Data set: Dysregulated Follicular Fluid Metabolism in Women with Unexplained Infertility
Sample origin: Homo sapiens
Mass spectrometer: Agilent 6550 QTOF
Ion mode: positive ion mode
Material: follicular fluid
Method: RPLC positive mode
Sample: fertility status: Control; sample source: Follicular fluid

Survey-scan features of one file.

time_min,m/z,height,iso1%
5.11,287.1065,3.8e3,-
5.11,336.1372,3.8e3,-
5.11,360.2247,3.3e3,-
5.11,178.0836,2.9e3,-
5.11,147.0985,2.7e3,-
5.11,310.1235,2.5e3,-
5.11,160.1106,2.2e3,-
5.11,353.1893,1.9e3,-
5.11,169.0963,1.9e3,-
5.11,281.1322,1.7e3,-
5.11,101.0945,1.4e3,-
5.17,237.1444,6.6e3,-
5.17,393.2176,6.4e3,-
5.17,392.2587,6.1e3,30
5.17,312.2334,5.9e3,-
5.17,155.1046,5.4e3,-
5.17,333.1994,5.1e3,-
5.17,136.0724,5.1e3,-
5.17,330.1306,5.0e3,-
5.17,490.2578,4.5e3,-
5.17,151.1456,4.5e3,-
5.17,191.1106,4.1e3,-
5.17,281.1655,3.8e3,-
5.17,206.0642,3.8e3,-
5.17,199.1535,3.8e3,-
5.17,167.1402,3.4e3,-
5.17,383.2009,2.9e3,-
5.17,288.1409,2.8e3,-
5.17,377.1756,2.7e3,-
5.17,408.2565,2.6e3,-
5.17,220.1419,2.6e3,-
5.17,351.1736,2.5e3,-
5.17,397.3000,1.9e3,-
5.17,175.0726,1.8e3,-
5.17,134.0954,1.5e3,-
5.24,195.1348,1.2e4,22
5.24,258.1658,1.2e4,-
5.24,287.1429,7.9e3,-
5.24,273.1648,6.8e3,-
5.24,139.0728,5.4e3,-
